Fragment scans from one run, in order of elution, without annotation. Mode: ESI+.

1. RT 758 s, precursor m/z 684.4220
89.0603 42
117.0919 48
210.1160 63
215.1453 44
223.1268 48
233.1671 46
234.1804 46
255.0698 59
314.7405 42
344.1616 59
407.2915 42
508.2715 44
529.3591 55
549.0999 46
592.9693 54
621.3630 46
627.3102 84
641.9147 75
647.8676 86
656.0721 46
684.4308 999

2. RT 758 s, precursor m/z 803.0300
164.1163 7
231.1247 7
287.1473 7
295.0573 6
389.0323 6
401.7794 7
477.8102 8
482.2584 7
507.9891 5
538.6536 6
591.9268 5
619.4517 8
631.1146 5
641.9417 26
665.4468 6
670.7520 7
704.4542 8
717.4406 8
758.5900 6
761.4678 6
781.5063 7
785.4329 5
785.7773 5
786.7497 13
786.9944 5
789.4547 7
795.4017 8
803.0367 999

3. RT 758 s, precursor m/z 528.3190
167.0465 348
235.1714 241
251.1274 361
287.1975 321
320.3078 241
327.2653 267
333.1910 254
333.2047 241
355.0807 254
471.8117 241
482.2984 415
500.2722 254
501.2993 241
510.4549 999

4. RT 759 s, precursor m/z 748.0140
94.0660 393
117.0914 688
170.1214 393
171.0334 606
174.1123 426
211.1248 557
309.7082 492
345.2486 360
416.2320 557
443.9290 786
476.2964 672
484.7497 737
491.3113 377
502.4086 393
513.1567 917
521.4370 377
543.3506 409
551.2952 442
579.3301 688
649.4288 409
651.3948 622
663.5548 819
674.0715 459
679.4608 508
679.7679 442
704.6392 999
706.4391 377
731.5057 377

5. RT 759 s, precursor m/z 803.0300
101.0665 23
111.1189 10
133.0849 9
191.1331 10
222.1456 9
293.2201 10
297.1815 7
302.0663 7
320.2053 7
373.0908 7
380.2301 7
438.6679 7
465.3201 9
497.3159 8
507.2433 8
545.3452 9
576.1987 8
582.6010 8
610.0615 8
623.9486 10
634.3744 7
668.2059 8
680.4819 12
703.4012 11
725.5196 7
730.4901 10
736.4722 7
768.9518 8
770.4758 8
781.5310 9
788.1033 10
795.5713 18
803.0361 999

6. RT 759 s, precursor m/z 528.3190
151.0723 555
215.1561 688
219.1216 755
232.0578 422
233.1645 600
240.8603 422
277.1859 666
296.9644 821
343.0319 999
373.2690 555
385.2998 444
417.8690 555
430.2968 799
440.3277 733
487.3328 533
492.3936 533
500.2812 666
511.3602 466
511.4681 444

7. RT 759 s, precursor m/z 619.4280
108.0934 271
115.0746 240
117.0886 380
118.0973 325
137.8225 209
157.1250 442
175.1321 457
187.1208 201
200.1447 442
211.1079 317
211.1192 465
215.1832 209
319.2258 201
321.2484 201
322.1866 209
333.3067 201
349.7299 217
351.1834 287
378.3448 217
389.0744 217
433.3023 209
477.3685 248
537.4746 999
559.3050 225

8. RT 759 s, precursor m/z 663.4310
100.0732 9
175.1302 12
175.1424 9
224.0870 9
233.1674 8
265.1612 17
273.1988 11
280.1627 8
285.2031 12
355.3020 11
381.2122 15
403.2505 9
442.3043 10
449.2834 15
578.3258 13
579.4510 8
601.5239 8
607.3933 16
610.8490 8
620.3928 15
622.3491 8
622.3767 14
623.3795 14
624.3605 18
633.9777 19
641.7147 12
650.6536 13
663.4404 999

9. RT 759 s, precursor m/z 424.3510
82.0668 31
83.0520 23
85.0977 15
87.0631 16
89.0672 39
100.0768 97
100.0853 37
101.0613 29
101.0831 30
105.0662 15
111.0449 344
111.0532 89
128.0703 762
129.0421 14
129.0568 57
129.0743 48
152.1162 21
182.1538 423
183.1592 43
199.1525 17
210.0670 18
210.1473 999
210.1560 390
211.1593 83
221.1425 18
229.1036 17
253.1956 14
268.1952 18
271.1599 17
283.2445 17
309.1697 15
327.1444 17
337.3605 25
361.1150 28
383.2106 17
384.3161 24

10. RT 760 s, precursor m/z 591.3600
135.1094 357
151.0396 446
211.1137 517
223.1504 392
266.9845 588
280.0417 375
281.0615 464
289.1303 410
304.2360 535
355.0680 749
355.0888 392
392.2902 535
461.3158 999
506.2263 446
531.3572 749
544.9814 553
545.4136 375
551.2504 446
551.3411 428
578.5008 410

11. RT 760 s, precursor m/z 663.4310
203.0758 200
238.1588 139
338.3611 211
361.2106 128
399.1518 159
415.3159 149
436.2787 149
484.7955 170
490.4715 134
518.0311 159
527.8548 206
536.8586 236
545.9890 149
551.3552 457
563.9913 123
570.3281 154
597.2469 170
601.3977 170
623.3785 999
623.4049 373
623.4255 128
630.4168 128
641.3872 206
642.0629 452

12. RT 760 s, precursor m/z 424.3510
83.0669 13
83.0913 78
97.1019 15
100.0686 17
100.0749 77
100.0831 24
100.1099 56
100.1169 44
101.0649 22
110.0586 25
110.0648 19
111.0218 19
111.0429 230
112.0556 41
128.0712 999
129.0538 22
129.0694 24
133.0995 16
158.9982 14
182.1535 393
183.1557 40
210.1490 920
210.1610 122
211.1421 30
211.1507 129
211.1655 35
211.8493 15
226.2127 17
276.2761 21
279.2068 16
287.1636 29
309.1874 16
338.0261 18
379.0227 16
383.2917 22
383.3190 15

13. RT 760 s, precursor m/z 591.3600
110.1093 274
121.1060 264
136.0874 217
167.0518 368
208.1010 189
212.2374 226
234.2425 302
265.1730 462
285.1379 302
287.1958 208
289.1029 962
311.2190 425
317.2213 811
319.2664 274
329.1371 236
340.1396 481
404.3564 255
415.0241 198
418.3616 255
425.1632 368
445.2841 283
477.0774 208
486.1312 217
507.3568 264
518.3362 226
533.4729 226
551.3397 736
551.3648 999

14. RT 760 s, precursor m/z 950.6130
155.1039 14
279.1670 12
320.8755 12
339.2278 15
358.0884 13
360.2607 13
383.2624 11
617.6962 10
625.5623 10
643.0380 12
723.2937 11
727.9690 23
796.0161 11
804.4205 14
836.3864 11
906.5510 10
929.3682 14
933.1113 12
933.1351 11
934.3511 10
937.4275 11
950.6069 999

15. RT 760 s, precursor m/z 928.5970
166.0889 7
175.0264 8
193.0829 8
221.1410 10
284.1786 8
341.3453 8
379.1589 7
391.2599 11
409.4119 13
437.1966 25
545.2859 10
560.4818 8
572.9305 9
582.2578 8
592.7246 10
592.8365 9
656.4122 7
666.0671 8
684.7651 17
760.4984 19
820.4542 9
824.4269 8
846.9207 10
859.1052 39
860.1375 8
864.0235 9
880.1237 8
882.5278 8
886.9913 11
892.5559 9
906.8766 8
910.5970 7
910.9415 11
928.5916 999

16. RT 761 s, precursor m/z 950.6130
227.2076 20
353.0659 12
537.6553 11
543.6472 12
614.2873 10
644.4041 17
647.3861 13
649.3320 11
669.4088 12
746.4362 11
758.5002 11
790.7358 12
837.9277 17
852.5162 88
883.6376 10
888.5570 12
915.5580 12
919.3504 11
933.0281 12
943.5529 17
949.0230 15
950.6024 999

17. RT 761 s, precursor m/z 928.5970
89.0595 10
173.1151 7
235.1790 7
300.1462 7
329.7294 6
332.7180 7
351.2216 7
486.0581 12
566.9927 11
641.4204 8
644.1353 6
699.8727 6
781.2765 6
785.3651 6
806.2260 7
884.8540 13
899.1201 9
911.0911 6
928.5933 999

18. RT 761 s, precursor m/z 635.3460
87.0447 21
89.0565 29
108.0872 36
117.0903 40
117.0979 75
123.9375 29
175.1334 88
203.1854 26
209.1310 24
209.1537 20
233.1728 61
250.1958 21
274.2183 28
314.9367 17
355.1852 22
383.2910 17
395.3719 18
435.1724 23
465.2906 19
465.3517 41
568.0326 17
570.2284 22
582.7243 17
599.4840 49
612.3801 29
617.4579 20
618.4094 22
630.3687 37
635.3407 999

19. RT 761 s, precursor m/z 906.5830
148.1036 6
175.1392 8
233.1811 9
313.1808 5
445.2888 7
495.3295 7
613.6593 6
632.9271 8
670.1453 10
709.4595 9
718.6685 6
730.0484 6
733.3339 7
742.9654 6
791.3286 5
807.8603 6
817.4133 7
856.4507 7
874.6954 5
897.6309 8
906.5798 999

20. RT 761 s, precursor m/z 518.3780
83.0836 202
117.1204 244
128.9951 194
129.0154 438
129.0225 605
129.0308 353
138.9979 194
144.9326 210
147.0402 286
185.0749 210
185.0840 425
186.0814 438
187.1470 185
199.1011 202
203.0958 749
207.0330 185
231.9731 227
247.1720 294
249.0932 168
249.1035 278
265.2749 177
273.0963 168
281.2978 236
345.1106 353
364.1759 294
387.2574 202
420.2254 379
460.3553 194
467.2173 177
478.3216 202
478.5087 185
501.2392 210
518.3812 999

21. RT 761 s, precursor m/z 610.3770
117.1015 694
122.0684 423
188.1012 471
225.1478 353
249.2170 318
254.1484 306
270.2017 341
327.1866 671
349.0703 341
358.2663 306
385.3696 388
386.3244 329
390.3233 353
428.8844 318
454.6605 341
461.7319 776
472.2490 541
553.2427 318
610.3724 999

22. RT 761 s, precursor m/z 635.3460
115.0815 90
117.0901 999
118.0994 99
157.1208 95
158.0895 115
166.1344 103
175.1404 363
191.1062 99
232.1197 90
232.1637 127
233.1898 210
243.1524 90
274.1753 123
283.0116 123
291.7227 288
294.6883 127
325.8393 99
332.6536 152
346.0190 132
347.2741 107
347.7492 99
351.2300 99
375.1996 152
401.2390 103
463.8327 173
483.3376 107
489.9310 90
491.2821 115
515.4570 127
580.3306 164
592.3205 99
607.3045 111
607.3505 119
608.3637 95
617.3611 90

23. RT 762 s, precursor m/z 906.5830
332.2077 14
423.1493 5
515.3267 6
610.9017 11
690.5621 6
707.1626 7
824.0337 6
906.5818 999

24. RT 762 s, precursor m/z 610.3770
133.0834 800
188.0982 466
200.1751 400
210.1169 999
321.1814 626
333.1971 466
356.0779 706
413.2210 453
454.9238 413
509.8298 706
514.4877 466
593.3578 480
597.8320 533
597.8853 440

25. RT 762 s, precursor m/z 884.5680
175.1369 5
221.1438 6
679.4479 9
816.3714 8
884.5676 999

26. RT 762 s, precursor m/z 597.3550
115.1004 397
221.1289 289
221.1404 313
249.2511 289
260.1290 397
281.1936 470
291.2192 313
294.2298 481
300.2057 301
317.1609 301
320.1483 530
328.1726 373
341.1429 999
342.1644 434
397.8943 397
405.6821 277
410.3231 277
430.3868 434
436.1946 373
450.8718 301
527.3964 325
539.3732 590
551.3981 445
561.2169 409
568.0068 409

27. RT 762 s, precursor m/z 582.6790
82.8945 130
89.0629 217
101.0626 130
152.1078 999
153.1032 152
189.0842 125
211.1224 162
228.0736 184
240.9270 146
251.1492 282
253.2054 162
265.1138 125
267.0581 179
333.0860 119
373.3891 152
388.7234 184
409.4025 249
453.1143 493
537.8215 179
541.3631 179
542.3405 255
547.0654 179
555.3560 157
564.5040 385
573.0106 265

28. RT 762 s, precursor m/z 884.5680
775.1512 5
884.5657 999

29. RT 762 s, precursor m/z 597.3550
144.0793 619
297.2982 999
319.2184 535
359.8282 450
491.4991 450
495.6797 535
539.3807 492
595.2424 464

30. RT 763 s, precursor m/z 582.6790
113.0635 247
152.1041 735
152.1142 999
170.2003 224
177.1095 381
183.0587 269
247.0594 262
252.1975 658
381.8501 217
388.9726 276
429.4691 262
556.3695 389
563.0165 306
564.6602 463
565.4794 276
573.2195 426

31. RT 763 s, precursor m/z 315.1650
123.0373 22
145.0561 29
168.1024 20
185.1074 32
185.1296 20
187.1073 22
189.0822 21
193.1057 29
193.1115 47
198.1009 20
203.1064 20
209.0968 30
210.0967 26
211.1087 999
211.1195 979
211.1521 38
212.1105 112
212.1208 323
227.1022 53
228.1154 20
228.1550 22
229.1202 100
232.9052 30
237.1290 60
241.1231 26
242.1280 25
245.1302 30
250.1300 29
255.0931 21
262.1616 20
279.1647 20
280.1607 22
297.1838 21
298.2107 26

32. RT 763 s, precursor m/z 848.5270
116.0646 20
133.0895 20
135.1129 20
190.1246 9
194.1179 10
297.1848 10
315.2494 33
363.2376 13
371.0818 9
428.2921 18
456.1378 10
495.2089 13
549.4311 27
559.1592 10
633.3966 10
661.4048 10
667.9103 9
674.0346 10
700.4977 10
733.4405 11
745.4954 13
748.6129 11
782.4897 11
789.0984 10
804.4784 26
809.5408 11
821.4960 13
827.2157 11
828.9152 30
830.6611 13
832.6066 12
841.0822 10
844.2123 10
848.5262 999

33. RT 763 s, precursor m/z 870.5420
89.0549 10
103.0694 15
117.0913 15
176.0300 19
270.7126 21
277.1394 12
281.1806 12
415.2500 10
428.9691 10
509.8498 20
550.3380 12
553.6779 10
555.3959 10
559.3799 11
560.6641 11
568.0381 10
575.3406 13
595.7913 11
662.3766 16
690.4321 11
713.6223 30
719.9809 17
733.4319 11
753.4857 11
776.5030 22
808.9033 10
840.5583 19
841.0599 20
841.5233 10
841.5557 26
842.0153 10
849.0122 20
849.1047 22
850.8736 11
870.5353 999

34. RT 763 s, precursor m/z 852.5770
89.0607 54
133.0835 66
136.0990 106
159.1078 54
159.1214 76
166.0933 63
194.1127 54
232.1328 103
314.2446 79
371.1164 76
407.1011 57
415.2213 63
437.9753 54
511.3793 60
615.6866 76
676.4987 142
684.3937 69
733.5930 57
754.1304 88
765.6721 60
770.9286 88
770.9714 79
776.5604 139
780.0353 69
796.5223 73
797.0466 69
818.5285 662
818.9869 73
819.0016 171
819.0408 999
820.0128 175
830.5477 57
831.4482 69

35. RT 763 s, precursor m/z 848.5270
128.0674 9
133.0889 8
155.1049 18
173.1296 21
186.1250 12
285.1388 8
340.0303 8
383.2094 11
404.1905 8
447.3083 9
486.3879 14
501.2396 8
523.2838 28
562.3781 10
568.0270 17
569.8053 8
594.3166 12
618.9847 12
634.9712 14
637.2926 10
638.8807 8
646.5515 8
656.9835 8
696.4596 9
751.5710 9
769.5029 17
798.6809 15
804.5070 10
818.0190 12
819.0247 16
820.0336 33
820.0726 18
821.8295 9
831.5891 10
834.3561 9
848.5289 999

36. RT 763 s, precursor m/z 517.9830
109.0979 351
111.0732 333
189.0081 315
194.9970 351
220.0105 491
225.1232 578
226.1484 999
255.1519 368
274.0729 333
277.0300 473
287.1774 613
291.1912 368
294.1284 561
295.0831 368
296.9951 351
331.1021 351
349.2375 631
420.2604 823
459.3829 315
470.9734 473
477.0710 351
478.4895 333
486.3596 421

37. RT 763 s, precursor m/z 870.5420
117.0932 11
133.0900 12
151.0887 43
158.0897 12
203.0697 33
207.1270 10
223.1354 12
387.9181 10
455.2905 11
460.8281 24
509.4530 10
519.2605 11
538.6719 18
560.3989 14
564.6559 10
573.3422 10
583.0173 16
585.9133 12
601.2104 12
602.0135 18
726.0567 12
749.9332 10
762.7393 11
777.6031 18
795.0773 12
800.9697 12
813.0444 10
841.0422 23
841.5125 10
865.9409 20
868.4570 12
870.5367 999

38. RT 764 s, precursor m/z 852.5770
117.0977 50
135.1104 61
233.1289 48
308.8302 48
311.2047 48
358.2677 81
377.2206 44
385.2021 48
409.1423 52
431.1023 65
538.6766 50
543.2242 46
568.9625 81
591.4551 65
599.0468 172
608.9470 55
618.3746 46
618.4102 46
645.1650 52
717.9670 59
718.4643 50
719.9516 96
789.5895 55
790.4523 50
796.5001 59
818.5151 500
818.5397 255
819.0231 733
819.5062 52
819.5390 203
820.5380 46
830.8889 347
841.1439 74
852.5712 999

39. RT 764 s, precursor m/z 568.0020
312.1224 983
544.4182 999
558.7108 799

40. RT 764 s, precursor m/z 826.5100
80.0526 6
175.0900 6
180.1494 6
199.1115 6
220.1635 11
309.1811 7
353.2202 6
356.2832 6
371.2404 7
372.2485 6
430.4046 6
511.3915 10
538.4305 6
554.0094 10
558.3514 8
579.2836 7
582.1876 7
585.0605 6
600.4637 6
633.3532 19
644.9861 6
653.3035 6
669.5953 11
692.9205 6
698.8290 6
746.5939 7
776.5336 7
780.3998 6
796.5141 12
797.0345 8
797.5104 21
798.5537 6
826.5135 999

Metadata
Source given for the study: cover crops
Preparation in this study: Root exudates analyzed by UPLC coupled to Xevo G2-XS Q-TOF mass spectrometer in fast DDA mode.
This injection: material: root exudate
Study: CoverCrop RootExudates LCMS/MS DDA
Tags: cover crops
Repository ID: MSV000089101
